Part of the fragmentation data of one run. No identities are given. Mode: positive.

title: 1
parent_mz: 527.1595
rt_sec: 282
mz: [109.0263,165.0664,182.0290,183.0316,202.9974,207.0253,229.0240,234.9692,247.0383,273.0753,284.9047,318.2530,321.0488,332.0096,345.0662,347.0774,347.1013,348.0913,349.0728,365.1043,366.1178,366.9369,423.0883,441.0899,468.1462,469.3221,509.1435,527.1621]
intensity: [80,95,88,80,64,72,67,116,77,80,59,57,64,62,67,131,175,90,57,180,54,75,70,90,85,72,124,1000]

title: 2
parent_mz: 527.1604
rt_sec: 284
mz: [109.0263,128.0390,184.9909,185.0342,187.0096,191.0496,203.0416,209.0542,229.0211,249.9866,254.0450,259.0511,272.0619,285.0224,291.0595,309.0257,346.9501,347.0983,347.2614,349.0879,359.0643,365.0985,366.1143,467.0924,467.1255,506.8513,511.1737,527.1607]
intensity: [62,58,68,52,64,64,62,58,64,62,58,72,101,49,64,45,56,101,58,49,47,95,56,45,60,43,70,1000]

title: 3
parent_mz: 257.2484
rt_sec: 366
mz: [70.9085,97.0343,97.9674,98.0619,106.0144,107.0905,111.0793,111.9579,115.9654,130.0493,131.0536,132.0978,137.9742,140.0018,147.9902,149.0486,152.0645,152.9785,163.0938,163.9802,167.9234,167.9992,168.0936,170.0778,183.1014,193.9061,196.1203,201.2013]
intensity: [84,65,73,79,89,84,68,92,86,1000,202,76,68,84,81,102,84,86,68,175,92,105,65,76,76,86,73,65]

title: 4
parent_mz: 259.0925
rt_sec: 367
mz: [84.0782,93.0698,97.0282,100.0158,106.0101,111.0167,115.9609,119.9559,122.0041,123.0898,123.9544,128.0273,130.0499,131.0046,131.0520,132.0541,132.1023,133.0138,133.1070,140.0357,146.9632,152.9733,155.9652,186.0011,216.9363,259.0887]
intensity: [34,53,46,40,37,50,55,35,28,38,43,35,1000,46,130,37,177,37,64,34,41,49,38,46,44,49]

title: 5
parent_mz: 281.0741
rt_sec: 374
mz: [116.9465,119.9517,121.9899,128.9894,138.9879,141.0004,147.0695,147.9732,151.9908,152.0312,152.9858,153.0168,153.0345,153.9939,156.0672,166.0005,169.9221,170.0391,173.9708,186.0094,193.0813,201.0602,209.9926,211.8736,229.0628,230.8821,245.0222,250.9591]
intensity: [102,96,83,80,85,77,88,88,99,1000,96,91,165,85,85,77,102,267,80,72,83,72,83,85,80,77,77,83]

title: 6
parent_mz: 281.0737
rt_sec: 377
mz: [108.0663,120.0801,121.0260,121.9887,130.0527,131.9993,140.0012,142.9559,145.0089,147.9827,149.0204,151.9931,152.0320,153.0340,154.0469,161.0092,163.9901,170.0475,170.9972,173.9758,174.9639,180.0797,182.9746,184.1282,186.0038,206.0469,210.9910,211.0286]
intensity: [64,71,81,67,81,78,135,59,64,76,69,69,1000,121,74,83,69,109,83,64,67,112,83,86,74,81,71,67]

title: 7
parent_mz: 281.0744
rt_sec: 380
mz: [87.9600,93.0717,102.0454,111.9787,121.9894,130.0521,132.9540,140.0050,140.9954,144.9489,147.9705,150.0639,151.0428,152.0303,153.0172,154.0471,156.8956,166.9781,168.9816,170.0436,181.9935,184.0093,185.0173,191.9795,196.0808,220.8922,234.1062,258.9348]
intensity: [62,57,71,69,83,59,114,102,66,78,66,123,73,1000,73,73,71,92,71,66,88,83,62,64,59,66,59,69]

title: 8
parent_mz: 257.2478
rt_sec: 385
mz: [84.0492,94.9779,105.0764,115.9633,116.1091,121.9494,125.0958,127.0526,130.0500,130.0843,131.0543,133.0485,141.0219,147.0745,150.0669,153.9793,155.0005,162.9949,166.0519,167.0867,168.9253,171.0783,181.1389,182.0048,184.9773,185.1262,195.1271,234.9388]
intensity: [77,72,82,79,77,61,110,84,1000,56,169,95,59,61,118,77,66,69,66,66,90,87,64,95,66,64,72,61]

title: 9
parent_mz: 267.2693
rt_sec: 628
mz: [97.9398,119.0325,120.0302,123.1121,131.0823,136.0626,136.1157,137.0620,137.9532,145.0236,165.0331,186.9360,240.1605,249.9045]
intensity: [54,117,59,70,52,1000,56,124,54,45,74,45,54,59]

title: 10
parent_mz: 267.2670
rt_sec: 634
mz: [93.9316,96.0879,99.9920,106.0101,109.0987,111.0817,115.0565,118.0591,119.0358,131.9993,132.9610,133.9723,136.0624,137.0621,146.0481,149.9836,165.9285,173.9076,182.9073,197.9156]
intensity: [52,65,128,70,70,104,76,65,68,63,84,78,1000,120,78,110,81,86,81,70]

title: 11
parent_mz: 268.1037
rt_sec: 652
mz: [94.0379,97.9910,109.1009,115.9568,117.9951,119.0413,119.0926,122.0570,125.0756,135.0027,136.0614,137.0643,149.9352,154.0557,162.8932,184.9609,192.0185,209.0999,215.0011,224.0114,225.8883,229.9852]
intensity: [101,78,78,72,90,122,55,81,90,104,1000,148,72,75,81,78,93,81,81,67,84,84]

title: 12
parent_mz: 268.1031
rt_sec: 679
mz: [97.9930,109.1089,110.0690,115.9629,117.9639,118.9230,119.0373,130.0657,133.9698,134.9503,136.0615,137.0663,154.0800,164.9252,166.0206,168.9221,178.0668]
intensity: [89,84,86,65,86,67,167,76,105,73,1000,89,86,86,57,89,113]

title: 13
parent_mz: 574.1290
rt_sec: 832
mz: [97.0279,136.0633,173.0933,197.0999,205.0579,215.1533,227.0634,231.0489,244.1236,250.0981,268.1045,275.1243,293.2633,309.0539,311.1349,330.0662,339.1642,339.2119,348.0794,348.1780,369.1396,375.1338,440.1633,444.1123,448.1338,458.1623,480.1071,488.2671]
intensity: [168,1000,56,54,51,53,92,61,62,102,59,54,53,54,59,64,53,51,82,49,51,53,59,49,53,49,51,51]

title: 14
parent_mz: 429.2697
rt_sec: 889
mz: [112.0761,119.0495,120.0857,129.1003,148.1140,157.0983,166.0844,169.1040,180.0857,185.0938,189.1242,199.1835,203.1026,204.1091,211.1350,212.1088,221.0885,224.0744,227.1744,243.1352,258.1682,270.1444,279.1584,283.1447,307.1507,313.6703,315.1908,320.0910]
intensity: [70,72,76,161,80,104,78,82,87,114,72,304,1000,137,135,78,78,85,112,85,74,78,74,72,80,82,78,76]

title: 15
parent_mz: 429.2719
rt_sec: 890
mz: [112.0886,115.0418,116.0720,120.0783,128.1132,129.1064,138.0959,158.1371,165.0613,175.1276,194.0531,198.0757,199.1099,199.1765,203.1029,204.1046,205.1090,211.1130,211.1436,223.0717,226.1278,240.1507,243.1265,246.0294,317.2151,326.2061,327.1483,342.1491]
intensity: [72,74,276,110,94,211,76,72,74,76,76,76,86,264,1000,88,78,80,92,74,86,76,82,74,82,76,98,74]

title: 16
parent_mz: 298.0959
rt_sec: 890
mz: [92.0328,96.0550,104.0572,109.0761,119.0345,120.0761,127.0952,134.0625,136.0623,137.0647,147.0914,157.1031,157.1330,158.0621,163.0639,164.0924,167.0250,177.0998,179.1629,185.0964,187.0095,188.0776,197.1304,218.0841,223.0806,230.1001,236.0990,247.0947]
intensity: [40,43,41,45,84,43,47,41,1000,194,49,52,41,45,41,165,47,43,47,45,47,51,51,45,44,45,43,43]

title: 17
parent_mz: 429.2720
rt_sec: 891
mz: [127.0860,139.0934,145.0546,159.1166,162.0852,167.0401,173.0692,181.0985,185.0879,192.0487,195.1152,196.1091,197.0938,197.9606,198.1407,199.1837,201.1249,203.1026,204.1098,207.1252,216.1255,217.1203,229.1505,245.1073,254.0730,280.1623,321.1481,427.1206]
intensity: [63,67,92,77,62,62,71,65,69,75,79,67,83,88,71,210,117,1000,177,69,77,69,81,77,65,65,65,69]

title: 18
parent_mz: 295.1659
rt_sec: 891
mz: [91.0523,97.9943,101.0712,112.0867,115.9620,117.0691,117.9973,119.0431,120.0786,124.0409,129.1046,130.1091,136.0626,137.0223,137.0771,137.9671,147.0482,149.0351,152.9292,164.0960,165.0517,182.1227,199.1239,205.0460,206.0985,219.1565,234.1158,253.1067]
intensity: [98,138,74,70,68,66,78,68,120,68,130,68,1000,74,120,66,68,68,74,248,108,80,76,80,96,140,66,68]

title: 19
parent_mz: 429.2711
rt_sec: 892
mz: [101.1114,115.0889,116.0685,125.0047,127.0505,130.0852,142.0824,147.1091,150.0402,158.9790,166.0844,179.1178,183.1463,195.0912,197.1138,199.1797,200.1021,203.1021,204.1034,215.1397,227.1463,227.1816,258.1042,296.1492,306.1438,311.1664,338.1706,347.1318]
intensity: [69,68,76,66,64,64,61,68,59,59,64,64,69,61,85,208,80,1000,211,146,73,61,62,62,80,69,64,61]

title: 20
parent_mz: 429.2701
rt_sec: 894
mz: [107.0475,110.0717,127.0909,129.1028,130.1063,136.0818,156.0652,186.0914,192.0301,192.1183,197.1727,199.1820,203.1024,204.1019,205.0999,214.1071,217.1183,227.1195,227.1855,229.1208,240.1272,255.1469,265.0999,269.1090,289.2029,299.1597,328.2040,381.1504]
intensity: [79,83,132,116,86,90,79,83,79,79,81,290,1000,123,79,77,160,79,83,132,83,103,167,90,79,83,147,88]

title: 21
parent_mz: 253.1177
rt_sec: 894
mz: [103.0541,107.0537,116.9641,117.0563,117.9624,119.0669,120.0802,121.0842,121.1031,122.0543,124.0457,126.0546,128.1135,131.0880,132.0639,133.0872,133.9706,135.1036,140.0740,142.0683,147.0965,148.0705,148.1111,158.0949,162.0929,166.0856,182.0052,215.1097]
intensity: [96,117,85,85,168,82,1000,192,93,85,82,96,93,106,82,130,82,93,82,117,96,82,160,82,106,152,106,88]

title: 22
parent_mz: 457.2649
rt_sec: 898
mz: [85.9789,129.1022,131.0459,132.0842,161.1207,168.0680,183.1285,185.1670,199.1761,211.1246,213.1576,215.0958,217.1303,221.0971,222.8548,224.1248,226.1278,227.1053,229.1507,236.0990,245.1140,246.1195,249.1630,284.1027,322.1477,364.1640,383.2267,454.2227]
intensity: [71,137,67,67,65,71,67,252,69,67,113,69,71,69,73,67,174,139,141,73,1000,186,69,65,67,73,67,69]

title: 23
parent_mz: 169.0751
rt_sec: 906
mz: [98.0720,104.0573,107.0454,108.0626,114.8394,115.0541,116.0428,116.0599,129.9960,141.0546,142.0625,143.0636,152.9838,169.0773]
intensity: [74,93,82,50,85,520,64,82,69,61,162,69,90,1000]

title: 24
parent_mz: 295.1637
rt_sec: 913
mz: [91.0573,110.0708,115.9668,117.9614,119.0506,120.0446,120.0802,121.0264,125.0670,129.0998,132.0798,132.1026,136.0758,137.0781,140.1445,146.0581,156.0676,158.0634,162.0617,164.1502,166.0821,167.1383,178.1287,180.1257,196.1207,199.0459,249.0691,286.1388]
intensity: [385,146,238,119,581,119,669,165,127,142,135,138,1000,246,119,127,131,131,135,142,177,131,138,161,123,119,135,123]

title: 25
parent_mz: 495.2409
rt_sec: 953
mz: [106.0535,114.0899,118.0854,120.0835,129.0567,129.1015,132.0752,169.1350,172.1549,201.0663,201.1283,208.1348,213.1557,249.1298,249.1658,257.0793,259.1176,260.1213,277.1045,277.1376,294.1429,324.2367,349.1996,360.2039,364.1339,435.2268,441.7173,454.7109]
intensity: [49,53,46,81,52,94,60,52,51,48,55,51,46,60,137,46,1000,199,49,46,46,48,55,52,55,56,53,51]

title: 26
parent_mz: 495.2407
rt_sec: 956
mz: [111.0821,113.0471,155.1247,171.1515,173.1353,185.0940,190.1352,203.0670,205.0666,213.1533,221.1223,234.1056,247.9965,249.1557,251.1552,259.1152,260.1264,260.2022,261.1530,265.1225,273.1250,277.1361,281.1231,282.1180,313.1965,386.0678,427.1466,495.2468]
intensity: [103,95,108,105,103,114,103,100,95,108,103,111,95,159,111,1000,246,130,108,100,97,119,170,95,105,114,116,100]

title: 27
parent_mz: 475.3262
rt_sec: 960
mz: [128.0368,129.1016,151.0875,155.0849,155.1171,157.0658,180.9651,193.1370,197.1334,203.0997,204.1273,207.0554,215.0978,221.0927,238.1272,245.1178,249.1588,249.2511,250.1595,251.1683,259.1537,269.1674,273.1347,284.1297,346.2020,354.0942,365.1634,404.0226]
intensity: [57,148,56,49,60,49,49,50,67,49,52,54,47,54,49,47,1000,47,262,74,47,50,52,61,54,56,52,53]

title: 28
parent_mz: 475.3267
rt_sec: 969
mz: [112.0804,113.0936,129.1053,131.0758,133.0488,136.0716,139.0892,141.1025,145.0623,159.0720,180.1072,195.0163,198.0872,200.1366,208.0649,216.0912,217.0867,223.0701,231.1005,247.1255,249.1582,249.9649,250.1601,254.1405,263.1297,267.1738,325.2265,330.0592]
intensity: [50,60,111,47,54,47,46,48,51,88,56,46,55,46,50,52,46,52,85,50,1000,46,186,52,61,52,55,50]

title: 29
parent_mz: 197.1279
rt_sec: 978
mz: [84.9601,88.9371,97.0836,98.0468,98.0686,100.0774,105.0603,120.0676,123.0926,124.1118,125.1094,127.0585,128.0842,135.0898,137.0647,140.0434,145.0622,149.1012,153.0607,153.1020,154.0677,155.0626,162.1024,172.0872,179.0613,180.0681,181.0764,182.0790]
intensity: [67,70,67,72,89,96,63,74,85,113,72,150,89,87,74,72,85,70,117,76,1000,94,74,70,122,122,598,137]

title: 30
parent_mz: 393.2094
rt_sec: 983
mz: [117.0504,126.0952,130.0554,141.0910,142.0902,169.1354,173.0546,175.1363,182.0862,186.0974,186.1272,190.0124,201.1234,208.0695,208.1040,215.0890,226.1198,241.0876,245.0859,246.0867,283.1357,283.1591,304.1362,311.1781,319.1602,339.1434,378.1666,393.2083]
intensity: [88,119,91,96,96,99,94,91,88,91,105,122,91,88,102,105,91,94,102,105,96,105,102,119,91,110,91,1000]

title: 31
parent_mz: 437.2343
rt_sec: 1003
mz: [112.0698,119.0842,144.0695,147.1012,152.1065,155.1172,166.0903,183.1507,186.1429,186.1646,197.0864,200.0607,207.1172,207.1487,229.1552,229.7775,243.1671,244.0707,259.1153,265.1548,272.1132,296.1321,303.1887,326.1777,339.1679,341.1677,372.1232,437.2407]
intensity: [87,87,89,120,82,92,82,130,82,89,87,87,82,105,209,82,97,82,92,115,84,99,94,92,87,125,92,1000]

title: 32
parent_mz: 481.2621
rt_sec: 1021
mz: [120.0652,148.0776,152.0892,155.1245,158.9664,173.8872,183.1097,188.1049,196.0955,202.1085,209.9872,212.0971,225.1626,227.0889,229.1527,247.1212,270.1115,272.1458,276.1481,301.1999,307.1644,315.1552,346.1168,353.1364,360.1584,407.0915,466.2758,481.2658]
intensity: [80,77,85,80,85,89,82,77,77,87,108,80,87,85,87,82,80,87,80,96,87,85,94,94,80,94,82,1000]

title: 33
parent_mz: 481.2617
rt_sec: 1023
mz: [87.0948,129.1044,141.0951,155.0909,173.1271,176.1030,187.1075,192.0628,225.0908,229.1434,240.0805,243.0878,253.1166,256.0688,294.1835,304.1070,308.8018,316.2084,337.1151,338.1058,383.1916,386.2509,388.1927,429.2496,437.2001,442.8884,463.2518,481.2631]
intensity: [85,178,104,104,99,88,96,88,93,99,90,118,90,88,90,93,88,112,96,112,90,96,90,99,96,90,96,1000]

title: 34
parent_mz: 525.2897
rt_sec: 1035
mz: [112.0929,148.0558,148.0921,155.0824,159.1019,183.1044,193.1093,197.1220,204.1046,214.1138,218.0960,229.1207,229.1594,238.1210,247.1449,253.0820,276.1680,305.0378,312.1890,313.1488,357.7273,391.0243,392.6981,398.1457,459.2102,484.2484,508.3305,525.2924]
intensity: [125,98,95,107,134,101,98,101,92,107,98,95,104,116,122,95,95,101,95,104,101,101,95,104,157,107,110,1000]

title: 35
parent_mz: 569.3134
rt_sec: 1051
mz: [120.0811,129.0992,180.1016,183.1517,212.0739,215.1094,229.1449,240.1299,243.1514,244.1731,262.1117,270.1213,279.0917,291.1715,311.2065,324.1936,333.0365,341.1381,347.1910,367.1848,370.1606,391.7878,393.1491,406.9430,460.1955,502.1325,567.3472,569.3168]
intensity: [160,127,164,156,164,135,127,127,127,160,148,148,152,127,148,152,160,131,172,127,127,127,156,131,135,131,160,1000]

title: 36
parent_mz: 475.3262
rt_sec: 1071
mz: [120.0779,121.0861,126.0580,127.0639,129.1087,130.0867,133.0485,144.1029,147.0481,181.1418,183.1506,185.0939,207.0702,222.1013,224.0654,225.1090,226.1190,259.1216,262.0570,263.1418,264.1546,308.1277,334.2213,360.1914,362.1928,407.9793,413.1513,475.3275]
intensity: [107,75,75,89,77,77,70,70,95,89,89,75,73,89,80,73,77,77,89,152,84,73,77,143,82,80,75,1000]

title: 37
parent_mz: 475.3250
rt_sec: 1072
mz: [102.0559,120.0806,133.0611,144.0766,149.0440,155.1593,156.0801,186.1015,195.1135,201.0832,222.0746,229.0694,229.1293,246.0921,251.0921,252.9429,259.0737,260.0738,266.0757,284.2170,293.1475,313.0751,326.1347,328.1858,413.9120,419.1050,470.2498,475.3289]
intensity: [65,67,77,67,73,73,81,69,75,128,71,75,69,69,77,73,77,69,75,75,67,93,77,71,73,69,85,1000]

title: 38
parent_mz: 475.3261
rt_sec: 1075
mz: [129.0693,136.0788,183.1449,186.0778,197.0916,197.1586,201.1284,203.0977,207.0673,211.1509,214.1332,221.0708,223.0611,228.1160,229.1559,243.1300,245.1879,253.0853,253.1360,253.1740,263.1146,274.1222,326.6703,350.0814,372.1310,407.6822,449.0989,475.3309]
intensity: [55,102,68,49,46,44,98,52,53,47,46,46,47,56,99,44,44,49,44,58,44,46,47,56,53,49,50,1000]

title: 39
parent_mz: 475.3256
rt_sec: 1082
mz: [101.0713,126.0543,133.0520,142.0537,156.1071,165.0509,168.1168,186.1208,192.1288,197.1302,223.0595,225.1175,229.1141,241.0956,242.1160,245.1188,249.1314,258.0750,279.1113,290.0960,299.0914,306.1328,309.1302,340.0728,365.1134,428.0712,433.6917,475.3278]
intensity: [28,28,35,28,30,28,29,34,32,50,47,29,30,31,29,31,28,30,33,31,34,30,28,30,32,32,31,1000]

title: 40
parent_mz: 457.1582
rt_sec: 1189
mz: [112.0525,144.0809,177.0994,179.0720,182.0796,184.1795,198.0472,239.0730,239.1376,250.1652,264.0826,282.0067,283.0701,303.6762,309.0528,309.1298,314.1414,324.1103,327.1279,338.1525,340.1237,383.1111,385.2419,416.3182,441.1348,442.8748,455.1379,457.1610]
intensity: [67,65,65,106,70,80,73,96,88,67,67,80,73,101,70,83,70,70,86,78,70,96,78,67,70,67,80,1000]

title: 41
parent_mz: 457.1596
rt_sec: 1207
mz: [121.0698,129.1011,181.0930,183.0742,192.1010,206.9933,213.1030,229.1511,231.0270,259.9060,267.1337,268.1850,274.1178,276.8619,296.0626,298.1236,327.1727,336.0814,339.1229,340.1530,366.1200,383.1265,384.1282,409.1361,411.2071,416.2655,455.2356,457.1592]
intensity: [62,38,51,64,71,51,54,54,40,45,42,51,38,58,47,47,58,42,100,56,73,132,65,53,53,44,60,1000]

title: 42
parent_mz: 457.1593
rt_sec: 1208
mz: [86.0984,161.0518,164.0346,166.0896,170.0538,173.0163,191.1091,210.1043,221.0842,269.9433,276.1797,283.1162,290.1049,308.1202,313.0978,327.1214,339.1252,340.1265,341.2207,342.0886,356.8341,360.1187,365.1160,382.2128,383.1197,436.2334,439.1283,457.1576]
intensity: [123,72,75,117,81,93,84,75,81,81,111,102,111,87,102,84,87,81,84,78,93,102,84,84,126,84,75,1000]

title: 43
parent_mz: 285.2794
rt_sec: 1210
mz: [99.9699,103.0728,113.0697,115.0499,117.0925,121.0674,128.0609,129.0557,130.0638,131.0697,144.0783,147.1169,150.9743,154.0651,159.0915,169.0514,169.0798,170.0618,171.0698,185.1687,190.1506,191.0900,197.1017,213.1404,226.0640,233.9965,239.1218,268.2204]
intensity: [84,72,82,74,94,79,79,62,1000,241,84,74,92,92,65,62,74,77,67,62,74,60,94,97,62,74,69,62]

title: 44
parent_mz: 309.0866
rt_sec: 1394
mz: [103.0004,121.0118,128.1018,133.9679,135.9718,137.0039,137.1016,143.9617,153.0014,165.1250,172.0397,174.0968,190.1347,191.1786,204.0690,205.0750,206.0819,207.0942,209.0769,216.0725,221.0673,223.0536,234.0711,235.0865,245.0595,248.0585,263.0824,264.0866]
intensity: [56,53,50,69,48,92,56,50,53,52,50,56,53,55,87,114,172,151,50,50,63,60,71,93,50,60,1000,190]

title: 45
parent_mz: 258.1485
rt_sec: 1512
mz: [102.0599,104.0472,120.0383,144.0520,144.0767,146.0603,158.0629,159.0666,160.0747,162.0542,163.0586,163.8242,166.0599,170.0638,171.9305,172.0703,183.0652,184.0746,185.0801,186.0585,187.0554,189.0777,197.0999,198.0892,199.0962,212.1093,226.1199,229.0936]
intensity: [82,67,115,92,115,280,174,201,117,77,77,77,67,71,77,190,167,485,113,113,103,73,69,1000,105,119,79,121]

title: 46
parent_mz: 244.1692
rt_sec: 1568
mz: [78.9932,84.9633,114.0577,115.9652,117.0559,131.0659,131.8277,144.0449,145.0830,146.0047,146.0576,148.9886,158.0665,158.9707,159.0673,160.0715,161.0090,168.0792,170.0565,172.0749,173.0822,184.0739,185.0812,186.0820,198.0945,200.0988,242.1546,244.1683]
intensity: [87,84,59,54,66,79,64,82,74,89,79,82,54,92,1000,235,59,94,56,252,214,454,271,77,64,84,138,686]

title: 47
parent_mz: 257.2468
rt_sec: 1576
mz: [89.0384,91.0603,105.0562,106.9117,109.1012,110.1093,116.0515,119.9564,120.0501,130.0689,133.0580,136.0742,144.0467,158.0609,159.0675,162.0558,170.0523,172.0766,173.0846,175.0636,184.0785,186.0904,187.0970,188.0727,200.1043,209.0142,209.0717,242.1560]
intensity: [85,98,85,73,73,95,122,66,93,154,81,73,120,271,1000,554,71,378,141,171,137,383,61,73,81,71,73,146]

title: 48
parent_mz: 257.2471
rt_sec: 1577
mz: [92.0310,94.0690,103.0592,115.9892,116.0540,120.0457,129.9189,130.0661,144.0122,144.0464,146.0655,147.0665,158.0564,159.0680,162.0533,169.0678,172.0763,175.0611,176.0716,181.0883,182.0990,185.0853,185.1291,186.0906,198.0946,200.1022,229.0996,242.1554]
intensity: [36,42,32,33,76,82,32,88,44,183,34,30,180,1000,225,32,276,39,33,46,32,33,33,385,59,99,37,37]

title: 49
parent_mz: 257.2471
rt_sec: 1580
mz: [116.0491,120.0452,130.0638,144.0443,147.0653,158.0591,159.0670,162.0534,172.0748,173.0828,175.0620,176.0694,186.0901,200.1061,214.1212,228.1378,242.1544]
intensity: [44,39,55,120,20,141,1000,138,295,56,82,25,337,25,64,31,33]

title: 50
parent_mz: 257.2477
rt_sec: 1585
mz: [116.0504,130.0673,144.0452,158.0597,159.0678,162.0555,172.0749,173.0813,175.0606,176.0711,186.0900,200.1044,214.1176,242.1502]
intensity: [54,37,85,179,1000,203,296,49,60,41,380,88,113,25]

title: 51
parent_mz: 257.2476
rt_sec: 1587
mz: [115.0500,116.0551,116.9613,120.0474,130.0679,134.0597,144.0408,148.0359,149.0470,158.0590,159.0674,162.0558,170.0540,171.0778,172.0759,174.0545,175.0621,176.0733,184.0752,186.0896,188.0676,199.1011,200.1035,204.1095,212.1021,214.1185,218.8685,229.0804]
intensity: [37,44,41,59,85,48,97,47,45,161,1000,163,38,40,306,41,94,53,60,406,66,40,91,47,40,114,47,54]

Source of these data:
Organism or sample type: Pseudomonas aeruginosa
MS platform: maXis
Preparation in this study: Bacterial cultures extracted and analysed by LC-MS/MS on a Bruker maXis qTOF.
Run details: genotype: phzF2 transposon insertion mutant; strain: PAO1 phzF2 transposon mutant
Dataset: Paeruginosa PAO1 - PhzF2 metabolomics
